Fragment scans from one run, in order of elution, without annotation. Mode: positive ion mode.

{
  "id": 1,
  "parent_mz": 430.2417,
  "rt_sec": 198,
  "MZ": [177.1631,193.0640,203.9984,211.0527,216.1220,217.1280,237.1553,249.1081,260.1573,261.1120,283.0512,288.0479,288.1268,291.1294,293.1067,295.0778,313.1024,313.2014,315.0652,320.9596,323.0691,323.1055,325.1138,354.0635,367.0833,385.2680,399.0832,415.8470],
  "h": [10,10,10,11,100,11,13,9,14,12,8,11,9,10,9,12,9,12,9,8,9,10,9,8,9,8,10,9]
}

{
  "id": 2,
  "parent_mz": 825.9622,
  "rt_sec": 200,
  "MZ": [353.1233,361.1228,365.1708,386.9512,407.0293,417.1924,431.0963,449.1839,481.0423,491.2071,494.1362,535.1039,535.2559,545.5972,549.2034,555.9841,601.1084,607.2280,612.5698,620.0060,627.3176,649.0850,658.9924,675.1728,719.1892,789.0640,822.0341,825.9671],
  "h": [9,30,10,15,17,14,12,14,10,17,12,11,9,10,11,13,10,11,9,11,9,9,17,13,9,10,13,100]
}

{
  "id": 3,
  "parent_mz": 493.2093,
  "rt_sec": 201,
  "MZ": [179.0791,193.0576,193.0873,217.0846,223.1870,227.0103,238.0600,241.0822,249.0889,249.1234,269.1361,281.1166,283.0868,285.1124,297.1120,309.1104,354.0672,364.2135,371.1432,377.0705,378.0591,385.2173,395.0996,398.9954,399.2476,414.6788,447.1868,460.1519],
  "h": [16,18,36,18,22,16,17,16,17,19,20,20,19,26,100,24,25,15,19,22,17,26,17,17,21,18,17,16]
}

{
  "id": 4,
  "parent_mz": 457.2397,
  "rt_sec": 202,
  "MZ": [198.1034,213.1454,219.1007,225.0867,229.0584,230.0684,235.0651,248.0478,252.0782,253.1485,259.0278,271.0977,273.1466,281.1113,283.0860,287.1655,295.1209,296.1429,305.1479,332.1112,357.1542,367.2412,385.2019,403.1268,420.2669,428.0630,439.1769,457.2458],
  "h": [8,12,10,13,10,8,18,15,11,9,11,8,12,10,14,11,9,9,12,11,15,9,13,8,9,11,8,100]
}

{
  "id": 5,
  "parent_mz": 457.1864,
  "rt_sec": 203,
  "MZ": [187.0768,201.1176,213.0908,222.0737,230.9804,243.0483,249.1199,262.0923,271.0922,277.1683,279.2670,283.0890,285.1064,295.1777,301.1438,309.0968,325.0353,328.1482,329.2112,333.1452,334.1043,345.2296,346.1588,358.2784,381.0642,385.9004,439.2170,455.1730],
  "h": [98,52,100,54,64,55,69,91,52,61,64,48,51,81,49,51,93,49,57,64,61,98,67,48,52,47,57,51]
}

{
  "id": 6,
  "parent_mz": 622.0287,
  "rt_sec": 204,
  "MZ": [179.0035,199.0734,211.0702,236.1684,237.1273,243.1396,259.1615,267.1742,297.1823,311.0818,323.0650,339.1699,347.1258,365.1530,389.0348,399.9603,456.0092,456.9902,473.2096,494.2013,499.1932,500.1003,513.0660,540.0032,545.1218,575.2861,607.2531,622.0294],
  "h": [10,10,9,9,10,12,11,14,8,8,11,8,12,10,9,8,13,10,8,9,9,12,8,15,8,8,9,100]
}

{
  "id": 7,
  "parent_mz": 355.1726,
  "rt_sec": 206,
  "MZ": [181.0153,201.1259,231.1375,236.0259,251.1208,258.0507,262.1560,265.1276,286.1197,297.1619,308.0185,309.1220,327.1775,337.1635,355.1716],
  "h": [13,11,9,15,10,6,13,8,9,5,9,12,5,15,100]
}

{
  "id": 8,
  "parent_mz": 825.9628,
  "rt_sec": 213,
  "MZ": [196.0288,249.1520,258.0834,299.1317,332.1889,345.0270,367.1675,399.2445,434.0524,446.0354,477.0356,490.5514,502.1331,503.1816,534.0744,538.0884,542.1053,583.9415,597.1552,643.0962,665.9735,693.9327,693.9960,706.1964,793.2585,809.3815,822.0085,825.9683],
  "h": [7,6,8,7,9,7,7,9,6,7,6,7,7,8,7,7,7,7,7,7,9,6,7,6,7,7,15,100]
}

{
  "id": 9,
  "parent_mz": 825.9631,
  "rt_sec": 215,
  "MZ": [222.0808,240.9683,242.0270,318.1918,362.2079,385.2323,453.0890,519.1347,521.1261,529.1934,530.9909,552.0883,552.1407,563.1109,567.0656,568.2292,571.2597,609.1567,620.0200,635.1592,649.1440,663.7310,680.8779,742.1345,790.1989,822.0164,823.0134,825.9689],
  "h": [10,9,9,9,12,9,7,10,8,9,10,8,10,9,8,13,8,8,9,9,8,10,7,7,8,11,9,100]
}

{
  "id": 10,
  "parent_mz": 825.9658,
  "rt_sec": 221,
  "MZ": [300.1012,301.8929,345.0653,345.1262,358.0662,402.0989,407.2061,452.1837,478.0495,489.7333,529.1241,538.2006,539.0304,548.2297,556.2011,560.1044,576.4308,578.0809,587.1658,597.1285,710.7118,750.3244,783.4303,789.9583,822.0258,823.0148,823.0607,825.9729],
  "h": [9,11,9,9,11,14,9,13,13,13,9,10,11,13,15,10,11,10,12,11,13,10,9,11,18,10,10,100]
}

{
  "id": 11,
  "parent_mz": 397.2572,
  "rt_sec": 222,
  "MZ": [179.0815,179.1081,188.0723,199.0797,207.0754,210.1048,229.1438,246.0786,257.1062,261.1522,271.1310,295.0837,297.0338,314.1364,318.0933,319.1066,321.0670,326.2100,337.0787,361.1607,361.2065,364.1484,366.0406,382.0724,393.9636,395.2445,397.2567],
  "h": [12,6,13,12,12,14,14,14,4,14,8,10,16,12,9,18,22,11,9,10,7,7,11,8,11,9,100]
}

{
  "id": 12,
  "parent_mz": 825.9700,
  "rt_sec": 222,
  "MZ": [233.1311,288.1621,325.0686,389.1818,416.1155,422.0785,422.2080,424.1122,445.2117,451.1175,451.1584,501.1373,511.1739,516.5826,526.7072,530.3195,546.2498,563.2108,579.2266,581.9330,625.1649,627.0314,637.9056,681.1035,703.2924,712.6185,823.0164,825.9698],
  "h": [8,6,6,8,7,7,6,10,6,9,12,6,7,7,8,7,6,8,8,6,6,7,7,7,7,7,7,100]
}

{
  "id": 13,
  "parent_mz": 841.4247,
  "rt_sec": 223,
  "MZ": [249.0033,331.0995,337.0081,356.0303,356.2546,397.2625,437.2219,444.2326,453.2053,459.2620,467.3187,468.2973,484.1694,485.3277,487.3466,498.0591,503.3416,514.5496,520.1221,526.2454,528.5468,549.7953,552.0496,562.5695,565.5437,611.1642,632.1309,804.3329],
  "h": [15,12,12,15,15,15,19,16,14,14,32,15,13,100,17,14,19,18,17,15,19,14,13,15,14,15,14,14]
}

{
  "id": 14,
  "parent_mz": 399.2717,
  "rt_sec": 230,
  "MZ": [202.0415,203.1036,230.1287,245.0001,257.1187,277.0303,277.1259,290.9983,297.1186,298.1758,299.1246,301.2500,302.1056,309.1104,309.2747,319.2644,337.2742,338.2775,351.2350,355.0855,355.1581,362.1977,363.2570,373.1326,377.1567,381.2759,397.2162,397.2595],
  "h": [6,8,7,6,7,7,7,6,6,8,10,6,7,8,7,7,100,52,6,6,7,7,10,7,6,10,7,22]
}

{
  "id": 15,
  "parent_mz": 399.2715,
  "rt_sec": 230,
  "MZ": [175.1088,181.1211,201.0940,207.0002,221.0098,221.0522,223.0354,223.0630,227.1313,239.0550,245.1573,250.0742,252.1956,257.1151,265.0240,273.0392,279.1388,283.1321,303.1613,305.1071,307.1708,320.9198,326.1338,337.2728,340.2310,343.2157,382.0436,397.2505],
  "h": [16,13,14,14,12,15,13,15,15,12,14,13,15,13,12,15,15,12,14,15,17,15,12,100,15,17,14,23]
}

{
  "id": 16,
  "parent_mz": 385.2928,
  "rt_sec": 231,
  "MZ": [203.0493,205.1593,219.0648,227.1409,228.9780,237.1003,239.0777,259.0911,281.0683,283.1205,288.1925,303.0405,303.0892,305.0557,305.2270,307.1467,320.0417,320.9762,323.1782,329.1259,337.0542,341.1249,346.2430,363.1076,363.1658,369.2615,383.2003,385.2928],
  "h": [11,6,7,6,10,9,10,10,11,8,6,9,8,6,8,7,7,8,7,8,10,7,14,9,7,13,16,100]
}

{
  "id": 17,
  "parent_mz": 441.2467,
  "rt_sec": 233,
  "MZ": [203.0685,216.1240,220.0566,223.1248,231.0272,244.9695,250.1296,253.1252,261.1840,268.0650,269.0616,271.0764,272.1705,290.0869,295.1150,302.0722,305.1706,314.0069,320.1136,326.2151,337.1818,360.0431,383.2402,402.2364,403.1857,407.0971,423.2262,441.2422],
  "h": [8,12,6,7,7,7,7,8,23,8,8,6,9,6,8,10,9,10,9,7,8,10,9,6,9,10,7,100]
}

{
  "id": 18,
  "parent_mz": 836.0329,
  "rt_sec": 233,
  "MZ": [227.1517,371.2420,394.1899,421.2449,429.2146,435.1451,446.1993,465.2889,528.9493,531.2081,535.2935,563.2008,578.6396,579.2911,590.1680,600.9669,606.6634,645.1637,670.1312,686.1880,696.8672,707.3224,713.7450,757.2183,772.1962,806.2394,811.8701,836.0289],
  "h": [15,21,16,13,13,13,14,14,14,13,14,13,14,17,17,20,13,14,16,14,14,18,14,13,13,15,17,100]
}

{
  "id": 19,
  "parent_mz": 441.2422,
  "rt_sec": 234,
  "MZ": [175.1464,203.0516,207.1197,211.0612,219.0630,227.0772,245.1120,261.1789,263.0563,274.1405,277.1089,283.0399,287.1633,301.1512,308.1529,335.0619,335.1508,348.0873,356.1427,358.2366,363.2089,370.1847,386.0523,389.0475,423.1512,425.2675,439.2271,441.2409],
  "h": [13,21,13,13,12,15,12,14,12,12,16,13,12,16,12,14,14,17,14,15,13,13,20,13,12,14,29,100]
}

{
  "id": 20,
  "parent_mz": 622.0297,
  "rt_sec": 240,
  "MZ": [177.0930,211.0918,215.0663,243.1433,252.1197,268.1121,271.9310,288.9032,298.0814,302.1372,307.0583,316.0436,323.0526,331.1835,411.1006,424.1472,452.1122,453.1474,467.1230,481.0662,505.2356,530.2053,541.0428,543.6989,559.1996,583.2992,619.3313,622.0272],
  "h": [16,16,19,21,14,16,14,14,14,13,14,17,13,15,19,15,17,15,13,19,21,15,20,16,18,16,14,100]
}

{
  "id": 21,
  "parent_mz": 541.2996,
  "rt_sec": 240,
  "MZ": [211.1063,228.1815,253.1126,253.1687,266.1259,272.1913,276.0201,304.0924,335.2417,343.1569,357.1067,367.0664,367.1783,371.2169,396.1391,407.1643,408.1843,421.2631,423.1478,423.2318,424.2546,425.2663,431.9193,448.1575,510.2593,521.2468,524.9341,541.2986],
  "h": [18,21,15,16,15,16,15,16,15,19,16,15,14,16,14,17,15,24,17,17,20,17,19,15,18,15,14,100]
}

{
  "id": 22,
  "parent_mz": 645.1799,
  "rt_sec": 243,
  "MZ": [191.0685,216.1853,241.1648,258.1124,269.0272,281.0032,295.1949,313.0979,322.0592,331.1032,337.0703,338.0700,357.0236,371.0392,420.1075,426.4819,428.2270,430.2172,462.4502,482.0480,483.3084,558.1534,569.3464,575.2845,603.2815,629.2869,642.3535,645.1745],
  "h": [10,11,8,12,8,10,8,10,8,39,43,14,11,16,10,13,12,14,9,8,11,9,9,9,8,13,8,100]
}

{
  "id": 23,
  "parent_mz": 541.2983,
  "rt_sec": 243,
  "MZ": [173.0585,175.0706,186.0465,205.1218,237.1049,252.0781,263.0890,281.1356,333.1410,349.2125,363.2569,374.2161,381.9066,383.0723,390.1673,394.1660,396.0105,413.1853,425.3108,437.0797,452.2697,461.2167,475.1240,520.2853,521.2744,523.2882,539.3018,541.3015],
  "h": [12,9,9,8,8,10,9,8,8,10,9,8,9,12,12,9,8,8,9,10,8,9,9,8,8,8,9,100]
}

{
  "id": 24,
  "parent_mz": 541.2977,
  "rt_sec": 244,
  "MZ": [211.1046,220.0932,222.1460,228.1009,240.0766,245.0833,266.1203,271.0259,291.0185,299.2152,312.9613,320.1292,337.1014,351.2074,367.2365,382.0413,395.1808,399.1071,411.1853,423.2509,439.2739,443.2116,452.9632,474.9491,485.2746,487.0799,527.0811,541.2946],
  "h": [18,23,15,18,18,17,19,18,14,17,18,17,19,15,16,18,15,23,20,18,16,15,21,14,16,15,15,100]
}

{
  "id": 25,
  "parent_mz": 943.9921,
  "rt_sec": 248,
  "MZ": [215.1822,223.0898,246.0437,281.1855,293.1664,371.1598,403.1368,425.9853,442.1196,442.4846,482.2920,489.4207,511.0076,540.3063,577.2704,579.2688,587.2216,600.6581,603.1387,607.1746,609.0676,673.2486,707.6213,711.1797,729.6646,809.1357,940.4127,943.9951],
  "h": [8,10,8,8,8,9,8,8,10,14,11,8,8,10,11,8,8,8,8,9,8,8,8,11,11,10,9,100]
}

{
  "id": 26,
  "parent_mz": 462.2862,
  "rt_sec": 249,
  "MZ": [187.0812,195.1170,199.1452,203.0646,211.1116,214.0449,218.1245,220.1410,255.2027,261.1764,272.1852,277.1621,283.1733,317.1736,337.0411,338.8736,343.1183,351.2277,360.1982,364.2384,371.0527,373.1117,385.0926,389.1895,395.2466,405.0298,416.2410,462.2844],
  "h": [5,6,5,9,8,7,6,10,6,6,10,7,8,6,6,5,10,7,5,5,8,6,5,9,5,6,5,100]
}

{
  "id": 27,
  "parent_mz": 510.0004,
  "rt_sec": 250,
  "MZ": [181.0845,195.1140,205.1201,227.1397,235.1344,283.1645,289.2162,299.1666,299.1980,323.1298,337.1692,395.4809,399.1409,406.4845,407.3156,424.4674,427.2566,442.4812,442.9835,445.2981,446.1960,453.9469,455.3112,460.2862,480.4787,491.2835,494.2897,501.1516],
  "h": [28,27,26,26,31,47,26,28,25,25,32,40,26,26,25,52,30,100,39,37,29,26,37,28,31,35,25,28]
}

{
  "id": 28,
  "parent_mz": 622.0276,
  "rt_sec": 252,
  "MZ": [257.0470,266.1129,275.1451,285.1074,317.0598,341.0896,342.0353,393.1794,420.1462,428.1440,437.2200,449.3052,450.1358,452.8920,476.1462,483.3452,487.1667,496.2172,500.2542,504.7509,509.2373,526.2472,531.1602,570.1788,590.1830,603.3441,619.3574,622.0298],
  "h": [17,16,15,16,30,14,14,13,19,15,14,13,15,12,12,11,12,13,15,12,15,15,12,16,14,12,20,100]
}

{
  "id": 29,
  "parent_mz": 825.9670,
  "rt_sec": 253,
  "MZ": [274.1114,286.0778,299.0544,333.1033,335.2321,353.1299,358.0992,359.0744,369.0283,369.1413,381.2274,403.2730,425.1700,433.1739,481.1095,505.2057,529.2070,538.0239,542.3079,555.0142,570.8019,583.1694,662.5891,688.6070,712.0494,725.6370,734.3073,825.9753],
  "h": [10,18,10,13,11,13,9,10,10,10,9,8,9,10,11,10,10,10,10,10,12,9,11,9,9,17,11,100]
}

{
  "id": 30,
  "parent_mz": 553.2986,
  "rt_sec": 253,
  "MZ": [201.0535,202.0795,217.1207,221.1561,223.0578,267.1827,283.0273,293.1004,306.1882,313.1728,323.0954,323.1199,328.1183,334.1458,363.0544,379.2623,382.1845,393.1275,432.2319,451.0970,460.0597,460.1079,497.2816,500.2149,502.9542,550.2786,551.3128,553.2963],
  "h": [8,9,8,12,8,10,14,11,9,15,8,8,9,10,12,11,8,9,11,9,8,8,10,8,9,12,22,100]
}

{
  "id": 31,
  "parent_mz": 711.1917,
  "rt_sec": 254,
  "MZ": [170.9789,211.1074,283.0596,295.0577,313.0732,314.0685,337.0812,367.1140,379.0852,380.0852,381.0963,383.1982,390.1787,395.0191,397.0942,398.0994,415.1093,416.1117,427.0603,433.1109,436.2633,494.6952,501.7041,503.1895,509.0796,528.1274,585.1166,709.4152],
  "h": [16,12,53,18,100,13,21,12,52,30,14,13,13,14,19,15,19,14,13,25,15,13,15,14,15,14,13,19]
}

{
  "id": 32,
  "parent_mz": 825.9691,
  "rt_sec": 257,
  "MZ": [249.1044,287.0536,307.1905,333.0576,353.2480,383.1707,401.1510,404.1682,425.1012,427.2787,454.4796,457.0505,475.2139,483.2134,488.2348,507.2162,527.3319,528.3264,563.6194,586.1677,663.9998,685.8612,727.1547,732.6368,779.2136,822.0212,824.0302,825.9681],
  "h": [11,11,11,11,11,10,11,13,15,11,10,10,15,20,11,10,14,10,10,10,13,11,10,14,17,14,11,100]
}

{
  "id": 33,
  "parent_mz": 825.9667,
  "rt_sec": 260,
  "MZ": [250.1016,311.2127,329.1392,350.0125,358.2443,396.1933,398.1150,451.3246,466.1592,469.3241,470.3339,487.3356,499.2875,513.2867,555.3354,571.2880,575.2464,609.1833,609.3727,637.6862,657.2046,680.3541,682.3027,697.6554,761.1429,787.8378,822.0132,825.9698],
  "h": [11,9,8,10,9,13,10,14,10,36,24,13,10,8,10,16,13,9,9,13,8,11,11,9,10,8,14,100]
}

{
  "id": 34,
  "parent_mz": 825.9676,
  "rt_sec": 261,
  "MZ": [183.1317,259.0640,271.1037,309.1002,327.2321,403.0494,423.1011,443.1801,445.1349,453.1931,461.0327,474.2798,495.0605,508.1323,516.1286,518.8445,540.2185,541.3095,554.1768,565.2150,567.2950,575.2681,581.9438,589.9625,608.2827,822.0167,823.0352,825.9717],
  "h": [13,11,11,15,13,12,19,15,14,14,13,13,12,13,14,12,16,12,12,13,11,13,11,16,14,13,13,100]
}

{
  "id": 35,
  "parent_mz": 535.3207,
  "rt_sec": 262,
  "MZ": [187.1172,197.1390,237.1353,240.1947,287.0534,291.1752,306.7020,315.0956,322.0811,343.0067,343.0548,349.2255,373.2265,389.1217,389.2252,415.0357,437.3141,439.1165,451.2961,460.1635,469.3322,471.3027,481.2928,505.2786,515.2617,519.2619,532.3286,535.3264],
  "h": [19,13,14,18,100,14,17,18,15,18,14,13,13,15,14,15,20,16,18,15,14,15,14,13,13,13,14,27]
}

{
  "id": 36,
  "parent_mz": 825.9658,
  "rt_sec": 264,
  "MZ": [214.0681,222.0815,305.1996,307.1862,414.7153,473.1240,476.6502,487.3348,514.2950,517.9146,520.0114,523.2133,531.1990,542.7233,549.3148,557.7107,566.1070,588.1238,610.1696,625.2756,700.3022,706.7185,710.0635,715.1979,762.1907,822.0015,822.0457,825.9707],
  "h": [9,8,9,9,8,8,12,8,9,8,10,16,9,9,8,9,8,8,8,9,8,8,8,10,8,11,13,100]
}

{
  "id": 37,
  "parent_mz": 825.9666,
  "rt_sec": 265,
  "MZ": [164.0519,207.0692,259.1032,275.1399,317.1330,329.1374,337.1062,346.2228,358.1706,381.1549,406.1437,417.1527,427.1023,427.6915,458.0936,470.0611,481.2550,485.3028,539.2567,556.2979,560.2575,606.2761,643.6876,710.3773,767.1287,780.3135,823.4541,825.9685],
  "h": [17,19,18,13,17,13,17,15,13,12,17,13,17,19,17,16,12,13,12,14,12,16,19,13,13,13,15,100]
}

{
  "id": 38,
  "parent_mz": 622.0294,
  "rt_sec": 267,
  "MZ": [215.1145,251.0370,263.0732,290.9753,310.1469,323.0056,327.1483,335.2220,360.2180,395.9907,399.2747,401.0883,414.0620,415.9630,437.1488,450.1282,508.9819,525.2479,538.2833,540.0081,540.1700,540.2412,567.3952,571.3288,577.2922,619.2452,619.2755,620.3242],
  "h": [62,76,100,70,88,68,58,62,80,65,68,67,63,73,96,59,59,62,73,80,76,60,61,66,99,63,68,70]
}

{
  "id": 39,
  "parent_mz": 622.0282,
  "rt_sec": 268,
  "MZ": [202.0762,204.1174,265.1337,286.1998,287.0611,309.2049,350.1465,352.3495,361.1607,362.1290,388.0121,389.2158,393.2440,430.1757,440.0509,445.2320,506.6750,531.1072,537.0698,540.0049,549.3238,557.1208,560.2677,565.2056,580.2742,583.2842,603.3483,622.0258],
  "h": [10,11,12,14,13,12,13,13,11,11,11,11,16,12,14,11,13,13,13,14,13,12,10,13,13,10,10,100]
}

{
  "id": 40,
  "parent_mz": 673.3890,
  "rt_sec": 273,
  "MZ": [203.0293,213.0921,217.1563,219.1395,225.0770,238.1827,253.1509,269.2290,287.1744,289.1569,294.0774,300.1158,325.1646,343.2519,371.1603,381.1882,384.1367,384.1738,407.2078,429.1412,452.9569,460.0758,504.6705,511.3415,543.1762,611.1259,637.2266,673.3930],
  "h": [10,13,10,12,10,14,12,13,11,12,13,16,11,14,13,10,10,11,11,12,12,14,10,15,13,13,11,100]
}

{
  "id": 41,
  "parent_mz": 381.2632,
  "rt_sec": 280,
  "MZ": [185.1298,203.1046,211.0293,241.0306,242.0810,259.1103,281.1721,289.1374,290.0969,304.2292,313.0838,319.1226,320.9651,325.0963,339.2170,346.2299,359.1871,361.0228,363.2445,377.1688,379.2420,381.2612],
  "h": [11,8,18,4,16,9,10,10,10,7,10,15,13,7,10,7,7,13,7,11,7,100]
}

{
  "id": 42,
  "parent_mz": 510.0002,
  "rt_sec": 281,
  "MZ": [180.0608,189.1258,196.1190,220.1787,232.1373,233.0675,235.0548,257.1905,259.1326,259.2086,271.2087,281.9846,287.1262,287.2061,301.1872,312.9754,353.1119,361.0204,395.4820,404.4846,442.4940,455.3209,472.2302,472.3116,475.2432,479.3218,507.2954,508.3293],
  "h": [51,57,48,45,51,51,46,61,46,49,50,54,49,45,77,56,52,60,91,100,62,53,45,49,67,54,76,61]
}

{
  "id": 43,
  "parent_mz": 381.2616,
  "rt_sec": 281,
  "MZ": [195.1147,200.1080,207.1348,242.0798,291.1125,321.9891,331.2115,338.1968,341.0927,349.1479,364.1121,379.2132,379.2772,381.2636],
  "h": [3,9,5,10,4,4,9,6,7,6,5,5,4,100]
}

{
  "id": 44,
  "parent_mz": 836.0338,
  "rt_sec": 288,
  "MZ": [191.1027,241.0899,253.1600,311.2170,327.1884,489.1451,518.2800,524.2305,525.4569,554.7510,556.9871,562.3063,571.2702,602.0960,645.6855,655.3412,663.1965,669.1604,673.1704,693.0142,732.7341,773.5223,782.4086,819.4448,833.5384,834.1352,834.3984,836.0316],
  "h": [12,13,14,12,13,12,12,13,13,16,16,12,12,16,13,13,18,14,17,13,16,12,14,15,12,13,13,100]
}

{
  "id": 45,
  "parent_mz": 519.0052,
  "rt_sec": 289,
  "MZ": [179.0745,191.1115,201.1119,211.1184,241.1639,299.0552,318.1182,325.0144,327.1277,330.9835,343.1255,359.2174,373.2271,393.0220,393.1945,395.4818,417.2725,424.4773,438.2998,451.4896,453.2938,456.2721,471.3103,475.8093,484.3204,501.3177,516.3298,517.3018],
  "h": [39,43,40,38,34,35,39,39,39,38,52,34,36,45,37,51,45,85,35,100,55,35,56,40,38,63,80,51]
}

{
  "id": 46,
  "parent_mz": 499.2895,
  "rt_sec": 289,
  "MZ": [179.1043,195.1388,200.1458,201.1283,213.1665,215.1795,225.1560,249.1257,265.1623,266.1628,295.2362,305.2227,315.1859,340.2817,342.8913,367.1881,368.9147,375.2129,379.1910,385.3025,393.1996,417.7066,433.9367,446.0389,454.9264,455.3187,466.2594,499.2859],
  "h": [10,7,6,7,14,7,10,8,8,7,7,8,7,6,7,10,9,10,9,8,7,7,8,8,7,10,7,100]
}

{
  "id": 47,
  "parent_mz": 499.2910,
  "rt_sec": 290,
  "MZ": [199.0708,201.1253,203.1070,211.1088,215.1373,215.1803,228.1070,233.0418,233.1150,236.0570,239.2277,241.1896,247.1288,251.1902,270.9955,275.1762,277.1496,281.1623,302.1786,331.9785,377.0031,381.2457,412.1184,431.1387,437.2645,456.3290,497.3055,499.2895],
  "h": [13,23,12,11,13,13,11,13,12,16,16,23,16,12,18,12,16,14,12,16,12,12,11,16,13,12,14,100]
}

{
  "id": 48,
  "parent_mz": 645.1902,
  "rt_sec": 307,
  "MZ": [184.0722,188.1476,221.1505,273.1522,274.1483,277.0756,332.9776,396.2125,485.3183,506.8408,512.1343,513.1508,515.1401,521.2346,527.2353,532.9525,550.1352,569.2418,570.1633,575.2474,576.2915,585.1659,589.2845,590.1888,598.2542,610.3815,621.1391,645.1896],
  "h": [3,3,4,3,4,4,4,4,4,4,4,8,4,3,3,5,3,8,4,3,4,4,4,4,3,3,4,100]
}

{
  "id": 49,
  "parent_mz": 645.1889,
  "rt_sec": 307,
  "MZ": [209.1504,215.0891,284.1599,287.0551,300.0660,309.2103,315.2160,322.0541,378.9210,390.1538,411.2111,412.2860,422.1397,429.2549,440.0347,448.1500,453.1185,467.3192,477.0292,510.1265,512.1470,519.0867,544.1487,569.3170,576.2819,597.3314,613.3056,645.1867],
  "h": [4,4,4,3,3,3,3,3,3,4,3,3,3,4,3,3,3,3,3,3,11,3,3,3,3,3,4,100]
}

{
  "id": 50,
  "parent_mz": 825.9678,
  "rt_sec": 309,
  "MZ": [235.1033,283.0905,283.1109,313.9758,330.2782,379.1067,385.2627,400.1891,418.2959,422.1210,429.2523,441.3295,454.0847,478.2855,520.0536,521.6028,527.7072,568.5477,665.9574,705.1832,705.6610,717.2291,738.0270,739.1898,758.7469,790.3509,822.0206,825.9653],
  "h": [10,9,8,9,8,8,11,9,9,9,13,10,9,9,8,9,9,8,9,9,9,9,9,9,8,11,12,100]
}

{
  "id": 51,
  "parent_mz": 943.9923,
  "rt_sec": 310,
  "MZ": [191.1089,252.1425,265.0884,297.0605,309.0765,377.1025,388.9633,421.2173,424.4893,440.1374,442.5052,494.2280,498.2860,498.4973,507.4936,586.2681,591.1699,644.3113,648.7272,657.9614,661.6984,689.2223,744.2793,755.3623,898.8351,900.3382,902.0127,943.9918],
  "h": [13,17,11,19,10,10,13,10,11,10,11,10,12,12,13,12,14,10,11,10,12,12,10,10,12,10,12,100]
}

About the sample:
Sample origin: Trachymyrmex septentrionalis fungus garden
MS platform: maXis
Sample: method: C18 reversed phase, ESI, maXis Q-TOF; extract: dichloromethane/methanol; material: fungus garden
Study: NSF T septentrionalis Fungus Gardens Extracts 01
